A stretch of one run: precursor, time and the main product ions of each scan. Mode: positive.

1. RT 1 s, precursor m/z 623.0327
**large** 475.9918 477.9890 540.0062 558.0171 623.0314
**small** 269.9394 287.9458 289.9414 290.9262 331.9518 351.9621 393.9719 413.9751 415.9720 416.9644 455.9910 457.9858 541.0056

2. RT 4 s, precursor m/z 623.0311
**large** 477.9887 540.0066 558.0198 623.0322
**small** 125.9919 289.9467 291.9403 331.9565 333.9516 351.9609 353.9543 373.9644 393.9702 413.9772 415.9712 455.9877 475.9978 476.9962 541.0065 559.0215

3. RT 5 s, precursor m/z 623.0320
**large** 393.9695 415.9709 455.9872 475.9915 477.9876 540.0067 558.0187 623.0300
**small** 245.9370 267.9395 289.9461 290.9296 309.9508 333.9518 351.9579 352.9460 413.9740 416.9600 457.9822 541.0067 559.0206

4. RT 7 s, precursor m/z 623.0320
**large** 393.9701 455.9856 477.9891 540.0049 558.0197 623.0333
**small** 287.9472 289.9458 290.9289 331.9512 351.9588 353.9528 373.9649 395.9622 413.9778 415.9749 457.9832 475.9948 478.9842 541.0096

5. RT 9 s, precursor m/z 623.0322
**large** 393.9685 477.9890 540.0081 558.0162 623.0319
**small** 287.9519 289.9414 329.9565 331.9541 351.9635 353.9586 395.9712 413.9780 415.9727 433.9850 455.9882 457.9854 475.9927 541.0129 559.0172

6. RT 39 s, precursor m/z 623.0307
**large** 393.9710 413.9792 415.9740 455.9837 475.9926 477.9898 540.0038 558.0158 623.0323
**small** 289.9461 290.9245 309.9506 311.9464 331.9519 333.9548 351.9564 391.9706 411.9766 457.9785 478.9769 541.0100

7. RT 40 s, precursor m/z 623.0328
**large** 393.9698 475.9895 477.9875 540.0057 558.0174 623.0319
**small** 289.9412 291.9379 329.9617 331.9529 351.9624 353.9571 354.9349 394.9570 395.9663 411.9804 413.9791 415.9749 455.9854 457.9884 541.0106 559.0223

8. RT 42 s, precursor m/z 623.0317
**large** 393.9677 455.9904 475.9901 477.9862 540.0052 541.0093 558.0165 623.0338
**small** 248.9793 287.9472 289.9398 291.9392 331.9582 351.9576 353.9535 391.9764 395.9700 411.9876 413.9747 415.9711 457.9855 559.0201

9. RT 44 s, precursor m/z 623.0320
**large** 393.9678 415.9756 455.9878 477.9895 540.0060 558.0164 623.0331
**small** 125.9920 289.9443 290.9333 291.9370 329.9599 331.9531 351.9581 353.9535 395.9640 413.9769 475.9928 496.0037 541.0118 559.0125 602.0221

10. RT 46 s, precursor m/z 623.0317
**large** 393.9686 455.9854 475.9933 477.9879 540.0058 558.0185 623.0298
**small** 290.9265 331.9540 351.9589 413.9756 415.9686 457.9869 478.9912 541.0094 542.0139 559.0076

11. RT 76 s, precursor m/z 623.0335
**large** 477.9878 540.0055 558.0196 623.0311
**small** 287.9496 289.9407 291.9302 309.9529 329.9548 331.9522 351.9588 353.9564 393.9722 395.9637 411.9829 413.9762 415.9718 455.9880 457.9857 475.9965 476.9992 541.0107

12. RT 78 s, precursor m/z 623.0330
**large** 393.9704 413.9742 475.9944 477.9897 540.0055 558.0133 623.0322
**small** 269.9422 287.9467 289.9422 291.9391 311.9508 331.9563 353.9569 373.9615 415.9718 416.9569 455.9892 541.0068 559.0114

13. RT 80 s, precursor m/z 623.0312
**large** 393.9706 413.9778 415.9733 455.9880 475.9942 477.9903 540.0063 558.0167 623.0311
**small** 125.9912 287.9491 289.9406 311.9400 331.9545 333.9543 351.9597 353.9565 373.9638 457.9850 478.9799 541.0087 559.0232

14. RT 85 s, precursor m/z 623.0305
**large** 475.9930 477.9882 540.0067 558.0179 623.0330
**small** 289.9391 331.9536 351.9588 353.9530 393.9685 395.9604 413.9763 415.9725 455.9919 478.9865 541.0048 559.0182

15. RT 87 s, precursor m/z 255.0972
**large** 119.0724 130.0635 131.0716 132.0568 165.0652
**small** 104.0599 107.0501 117.0559 118.0655 120.0774 123.0830 131.0466 137.0979 139.0746 148.0637 151.0624 159.0526 160.0649 161.0463 166.0680 177.0665 195.0796

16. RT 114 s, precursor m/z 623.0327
**large** 475.9914 477.9901 540.0045 558.0190 623.0320
**small** 125.9912 267.9435 289.9430 291.9384 329.9585 331.9532 333.9521 349.9679 351.9537 393.9681 413.9763 415.9718 455.9880 457.9889 496.0035 541.0052 559.0126

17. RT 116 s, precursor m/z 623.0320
**large** 393.9721 475.9924 477.9908 540.0047 558.0163 623.0325
**small** 269.9362 289.9377 291.9363 331.9540 351.9628 353.9553 373.9695 413.9815 415.9733 455.9844 457.9792 478.9859 541.0090 559.0135

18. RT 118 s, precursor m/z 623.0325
**large** 413.9753 477.9898 540.0050 558.0188 623.0334
**small** 248.9813 290.9288 291.9349 329.9598 331.9549 353.9584 373.9602 393.9691 415.9698 455.9893 457.9922 475.9912 476.9916 478.9912 541.0051 559.0147

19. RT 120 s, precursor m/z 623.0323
**large** 455.9861 475.9908 477.9883 540.0073 558.0161 623.0334
**small** 267.9402 274.9274 289.9480 290.9276 331.9503 349.9601 351.9590 353.9586 373.9607 393.9706 411.9783 413.9800 415.9749 457.9817 541.0114 602.0160

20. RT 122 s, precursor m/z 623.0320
**large** 477.9876 540.0059 558.0131 623.0311
**small** 229.9207 269.9351 331.9560 351.9562 352.9441 393.9695 413.9713 414.9688 415.9733 416.9540 455.9873 457.9830 475.9917 541.0074 559.0198

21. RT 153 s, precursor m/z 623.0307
**large** 393.9681 455.9877 475.9918 477.9900 540.0046 558.0182 623.0313
**small** 125.9912 245.9371 269.9351 274.9307 289.9428 290.9240 329.9545 331.9533 395.9648 413.9790 415.9720 457.9821 478.9986 541.0105 559.0105

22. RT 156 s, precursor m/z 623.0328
**large** 475.9959 477.9895 540.0067 558.0168 623.0311
**small** 267.9431 269.9373 289.9431 290.9239 331.9566 351.9578 352.9442 353.9557 373.9662 393.9698 413.9766 415.9741 455.9864 541.0046 559.0208

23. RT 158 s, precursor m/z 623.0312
**large** 477.9891 540.0062 558.0158 623.0317
**small** 269.9355 289.9406 290.9295 291.9388 331.9512 351.9621 352.9502 353.9532 393.9728 413.9772 415.9736 455.9872 456.9839 457.9808 475.9918 541.0088

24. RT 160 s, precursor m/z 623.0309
**large** 393.9677 455.9858 475.9888 477.9913 540.0065 558.0154 623.0311
**small** 248.9815 269.9375 287.9478 289.9440 291.9339 331.9543 351.9569 353.9531 395.9630 411.9756 413.9742 415.9738 478.9787 541.0079 559.0155

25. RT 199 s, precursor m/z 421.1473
**large** 177.0871 285.1124 303.1222 385.1293 403.1377 421.1486
**small** 101.0581 115.0744 125.0589 133.0992 136.0732 159.0806 161.0920 163.0724 211.1091 229.0869 237.1118 239.1123 257.1172 258.1197 287.1190 389.1274

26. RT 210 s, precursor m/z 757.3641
**large** 257.1172 285.1124 303.1233 327.1812 363.1446 395.1709 396.1742
**small** 235.1690 241.1222 245.1542 258.1211 263.1642 273.1486 281.1752 286.1159 291.1595 304.1268 309.1696 317.1394 345.1335 349.1294 364.1481

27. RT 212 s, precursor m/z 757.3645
**large** 257.1179 285.1125 303.1231 317.1382 363.1441 364.1494 395.1704 396.1731 413.1778
**small** 245.1548 258.1221 263.1618 281.1743 286.1173 291.1596 299.1285 304.1271 345.1336 349.1271 367.1722 411.2019 415.1996

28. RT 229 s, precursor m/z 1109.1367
**large** 721.4152 722.4200 739.4257 740.4300
**small** 129.0553 147.0647 253.1959 271.2045 579.3177 580.3197 663.3756 664.3800 723.4216 741.4318

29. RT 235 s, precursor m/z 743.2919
**large** 257.1176 258.1210 285.1126 303.1232 363.1451
**small** 211.1119 213.1273 229.1225 231.1017 239.1069 241.1223 286.1161 304.1270 317.1392 364.1483

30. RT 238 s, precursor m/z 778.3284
**large** 349.1287 363.1444 403.1370
**small** 303.1226 321.1335 350.1320 364.1477 371.1106 393.1216 400.1292

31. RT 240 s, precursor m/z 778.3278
**large** 363.1440 403.1364
**small** 197.0773 257.1140 303.1222 321.1280 349.1293 364.1486 365.1479 371.1119 395.1659 397.1842 399.2047 401.1842 404.1441 775.3774

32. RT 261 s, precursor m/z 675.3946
**large** 209.1897 237.1849 247.1690 255.1954 256.1989 265.1796 283.1906 284.1939 293.1747 311.1856
**small** 191.1792 201.1629 210.1931 219.1745 238.1880 251.1638 266.1832 275.1635 294.1786 301.2010 312.1885 329.1960

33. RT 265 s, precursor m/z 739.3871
**large** 381.1884 398.2419
**small** 123.0421 369.1835 370.1920 376.2572 382.1900 393.1888 399.2451

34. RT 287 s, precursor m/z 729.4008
**large** 369.1866 383.2038 384.2069
**small** 123.0427 137.0584 181.0812 197.0785 267.1187 293.2097 337.1995 351.1782 353.1944 365.1944 367.1716 370.1943 385.1804 397.2211 398.2206

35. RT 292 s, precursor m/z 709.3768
**large** 283.1889 367.1735 369.1897 370.1933
**small** 181.0818 209.1892 237.1838 255.1937 265.1805 279.1923 284.1908 311.1868 329.1983 349.1652 351.1786 352.1761 363.1789 364.1813 365.1891 368.1779 383.2034 384.2075

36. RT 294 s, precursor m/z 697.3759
**large** 369.1890
**small** 323.1827 351.1773 367.1700 370.1921 371.1951

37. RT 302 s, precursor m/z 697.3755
**large** 265.2540 339.2891 369.1895 370.1928
**small** 135.1157 223.0986 247.2426 255.1962 266.2545 323.1850 351.1760 352.1873 353.1590 357.2977 360.1782 367.1750 633.3597 695.3609

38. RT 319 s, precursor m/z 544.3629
**large** 283.2648 284.2667 340.3215 341.3248 342.3273 541.4291
**small** 81.0707 102.0907 123.0415 123.1170 124.1198 181.0814 187.1110 211.0946 237.1061 367.3394 542.4313

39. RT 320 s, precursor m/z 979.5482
**large** 334.1765 335.1790 346.1763 360.1916 397.2454 445.2443 446.2488 516.2836 542.2969 638.3896 841.4802
**small** 199.1074 231.1495 259.1443 347.1796 361.1953 539.3167 543.3028 601.3361 639.3905 756.4308 842.4867

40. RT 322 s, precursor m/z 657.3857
**large** 209.1898 237.1838 255.1952 265.1792 283.1891 311.1850
**small** 123.0403 137.0567 181.0844 191.1785 197.0785 201.1645 209.0794 210.1937 238.1899 247.1676 256.1980 281.1356 293.1732 295.1512 309.1259 369.1884

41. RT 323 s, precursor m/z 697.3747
**large** 369.1888 370.1907
**small** 123.0405 123.0801 197.0793 209.0788 237.1091 283.1897 323.1838 351.1454 351.1794 353.1553 353.2096 367.1726 371.1937 695.3669

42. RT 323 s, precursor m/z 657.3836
**large** 181.0817 209.1905 237.1849 247.1696 255.1958 256.1991 265.1804 283.1901 293.1747 303.2682 311.1459 311.1871
**small** 123.0404 164.0728 209.0765 219.1785 232.1288 238.1897 309.1330 359.2946 369.1920 513.3665

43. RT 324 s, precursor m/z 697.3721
**large** 235.1693 263.1654 369.1888 370.1904
**small** 123.0405 199.1486 217.1578 223.0918 245.1526 253.1817 273.1486 279.1939 281.1738 289.1606 291.1597 307.1738 317.1569 325.1821 335.1656 351.1793 353.1755 367.1715

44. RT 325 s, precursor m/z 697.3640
**large** 263.1632 369.1882 370.1954
**small** 123.0414 137.0578 181.0849 209.0760 217.1574 235.1673 245.1516 273.1508 281.1738 291.1579 307.1743 323.1826 325.1844 335.1691 351.1773 353.1539 353.1849 367.1717 371.1993

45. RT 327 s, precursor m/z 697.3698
**large** 351.1770 369.1892 370.1926
**small** 137.0553 209.0747 223.0956 235.1688 237.1066 253.1038 255.1247 263.1619 323.1506 325.1575 352.1796 353.1621 353.1873 353.2679 355.2829 367.1714 368.1789 371.1906 381.1880

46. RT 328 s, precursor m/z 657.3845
**large** 123.0424 209.0770 209.1891 237.1867 247.1713 255.1962 256.1989 265.1781 283.1893
**small** 137.0570 181.0835 210.1924 293.1767 295.1565 311.1142 311.1484 311.1838 313.1658 323.1474 325.1617 329.1566 369.1881

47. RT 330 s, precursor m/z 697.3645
**large** 369.1893 370.1919
**small** 123.0406 181.0845 197.0760 209.0769 217.1599 235.1681 245.1547 263.1638 273.1482 281.1771 291.1583 307.1723 323.1822 324.2906 325.1798 351.1793 353.1600 367.1703 371.1981 694.4791

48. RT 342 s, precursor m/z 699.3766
**large** 209.1894 217.1584 235.1685 237.1845 245.1536 255.1957 263.1642 265.1795 266.1829 273.1493 281.1754 283.1906 291.1595 293.1745 307.1724 325.1826 327.1965 335.1666 369.1886
**small** 199.1484 289.1621 353.1769

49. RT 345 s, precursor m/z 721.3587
**large** 351.1776 352.1812 355.2814
**small** 184.0731 279.1946 323.1830 349.1636 356.2859 369.1894 377.1755 395.1855 523.1960

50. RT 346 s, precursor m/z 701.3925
**large** 209.1898 237.1848 255.1957 265.1802 266.1836 283.1909 293.1754 327.1978
**small** 191.1790 201.1640 210.1938 219.1743 238.1887 247.1697 256.1986 284.1952 294.1781 309.1866 311.1862 326.2018 328.2016 337.1825

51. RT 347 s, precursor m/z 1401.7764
**large** 209.1892 237.1858 255.1961 265.1799 283.1903 293.1746 311.1856 326.2013 327.1975 328.2029 329.1958 353.1943 355.1932 373.2039
**small** 284.1935 294.1771 301.2023 312.1908 352.1964 354.1963 635.3781 681.3835

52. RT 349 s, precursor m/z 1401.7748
**large** 209.1905 237.1852 255.1955 265.1799 283.1908 284.1944 293.1747 311.1865 326.2012 327.1981 329.1968 353.1945 355.1929 373.2037
**small** 301.2022 328.2014 352.1989 354.1972 372.2073 417.2119 635.3792 683.3831

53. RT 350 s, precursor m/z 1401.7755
**large** 209.1904 237.1855 255.1940 265.1798 283.1906 284.1935 293.1745 311.1852 326.2012 327.1973 328.2016 329.1976 353.1955 355.1931 373.2027
**small** 294.1778 301.2010 312.1897 352.1959 354.1972 635.3796 681.3846

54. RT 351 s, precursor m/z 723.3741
**large** 351.1779 352.1806
**small** 279.1926 323.1828 369.1883 377.1739 395.1849 523.1964

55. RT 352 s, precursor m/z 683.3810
**large** 196.1324 209.1886 210.1487 228.1610 237.1838 255.1944 265.1788 283.1921 293.1741 327.1954 668.4458
**small** 123.0798 191.1773 210.1950 245.2213 256.1990 275.1634 326.1984 328.2181 337.1761 441.2932 541.3525

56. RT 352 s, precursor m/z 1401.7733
**large** 209.1900 237.1848 255.1962 265.1803 283.1903 284.1927 293.1750 301.2006 311.1856 326.2018 327.1977 328.2004 329.1960 353.1938 354.1974 355.1925 373.2041
**small** 266.1841 312.1890 352.1956 372.2059 635.3755

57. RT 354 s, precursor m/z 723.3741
**large** 351.1778 352.1807
**small** 279.1937 323.1831 353.1832 369.1882 377.1744 395.1862 523.1964

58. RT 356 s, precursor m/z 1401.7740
**large** 209.1897 237.1849 255.1946 265.1795 283.1902 284.1934 293.1748 311.1858 326.2019 327.1980 328.2008 329.1959 353.1934 355.1938 373.2028
**small** 294.1767 301.2008 352.1966 354.1974 417.2103 635.3768 681.3830

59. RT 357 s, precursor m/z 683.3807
**large** 97.0639 123.0800 209.0809 209.1886 210.1500 228.1583 237.1875 255.1969 265.1796 266.1830 283.1906 293.1726 327.2050 328.2102 369.1854 407.2417
**small** 121.0987 123.0406 149.1301 169.0886 181.0827 191.1803

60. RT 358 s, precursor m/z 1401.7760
**large** 209.1894 237.1845 255.1950 265.1796 283.1905 284.1930 293.1743 311.1862 326.2015 327.1973 328.2003 329.1964 353.1946 355.1918 373.2033
**small** 312.1879 352.1967 354.1953 372.2058 381.1897 417.2117 635.3813

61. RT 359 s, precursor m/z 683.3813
**large** 200.1634 210.1491 228.1589 265.1789 328.2137
**small** 100.1122 123.0796 191.1787 195.1013 209.1895 211.1513 229.1639 237.1840 253.1041 255.1973 283.1895 293.1775 327.1995 329.2140 455.3131 555.3666 556.3694

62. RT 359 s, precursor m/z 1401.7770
**large** 209.1905 237.1843 255.1946 265.1798 283.1903 284.1923 293.1741 311.1855 326.2016 327.1978 328.2031 329.1967 353.1955 355.1932 373.2044
**small** 294.1781 301.2008 312.1903 352.1958 354.1968 372.2088 635.3837

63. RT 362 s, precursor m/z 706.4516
**large** 704.4467
**small** 209.1890 255.1953 256.2000 265.1826 266.1816 283.1916 284.1943 577.3450 706.4500

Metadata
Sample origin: Tetracladium marchalianum
Instrument: impact HD
Preparation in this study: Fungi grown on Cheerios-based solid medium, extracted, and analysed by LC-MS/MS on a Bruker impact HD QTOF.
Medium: Cheerios-based medium
Material: fungal culture extract
Project: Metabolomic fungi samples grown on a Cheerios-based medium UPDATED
